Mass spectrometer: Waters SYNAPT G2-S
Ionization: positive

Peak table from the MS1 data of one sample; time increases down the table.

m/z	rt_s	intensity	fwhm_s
785.595	835	7.2e3	38
763.043	835	6.2e3	33
800.381	835	6.0e3	30
786.186	835	5.9e3	47
801.242	835	5.9e3	26
764.137	835	5.9e3	35
841.056	835	5.3e3	42
802.622	835	5.3e3	38
832.152	835	5.0e3	33
801.191	835	5.0e3	33
840.655	835	4.7e3	25
762.990	835	4.6e3	30
810.093	835	4.3e3	38
766.879	835	4.2e3	42
803.950	835	4.1e3	25
764.100	835	3.8e3	46
825.440	835	3.7e3	26
840.443	835	3.6e3	30
803.379	835	3.4e3	25
801.395	835	3.3e3	26
809.098	840	5.1e3	47
841.249	840	4.8e3	55
808.684	844	6.7e3	26
770.279	844	5.8e3	21
770.375	844	5.7e3	21
809.141	844	5.3e3	21
770.330	844	4.2e3	30
767.008	844	4.2e3	51
806.391	844	4.2e3	102
848.049	844	3.9e3	46
807.890	844	3.3e3	17
800.332	844	3.2e3	25
808.650	849	5.9e3	38
808.699	849	5.7e3	46
810.892	849	4.3e3	38
835.419	849	4.2e3	21
809.002	849	3.7e3	38
799.709	852	3.9e3	51
822.439	852	3.8e3	63
848.081	852	3.6e3	35
844.299	852	3.3e3	42
809.897	857	5.0e3	30
798.895	857	3.1e3	51
839.665	857	3.0e3	26
846.509	861	4.3e3	43
827.602	861	2.3e3	25
814.406	865	6.0e3	80
841.414	865	5.0e3	38
799.635	865	4.5e3	38
816.147	865	4.3e3	21
769.053	865	4.2e3	59
817.421	865	3.7e3	59
843.927	865	3.6e3	25
781.409	865	3.6e3	51
769.157	865	3.6e3	59
842.938	865	3.6e3	33
814.535	865	3.3e3	21
845.941	865	2.8e3	33
820.240	865	2.4e3	30
814.472	870	4.2e3	42
763.618	870	3.3e3	30
814.333	873	5.7e3	42
791.745	873	5.4e3	26
846.160	873	4.8e3	115
830.924	873	4.1e3	73
769.422	873	4.0e3	59
803.904	873	3.9e3	42
795.903	873	3.5e3	30
846.079	873	3.2e3	35
813.207	873	3.0e3	38
845.958	878	5.3e3	68
819.337	878	3.9e3	30
842.754	878	3.6e3	38
813.402	878	3.3e3	38
819.430	878	2.6e3	30
814.159	882	3.6e3	30
775.387	882	3.5e3	38
833.230	882	3.4e3	30
821.006	882	3.1e3	56
830.357	882	3.0e3	51
829.996	882	3.0e3	30
770.391	887	5.4e3	43
845.864	887	4.4e3	51
828.424	887	3.9e3	72
820.174	887	3.9e3	47
829.055	887	3.7e3	21
822.440	887	3.5e3	25
845.453	887	3.2e3	42
769.520	887	3.1e3	30
838.056	887	2.9e3	26
745.377	887	2.9e3	51
841.590	887	2.7e3	35
825.778	891	4.6e3	35
819.243	891	4.5e3	51
814.398	891	4.5e3	47
769.231	891	3.9e3	42
849.652	891	3.6e3	30
822.420	891	3.3e3	43
824.049	891	3.2e3	26
830.864	891	3.1e3	37
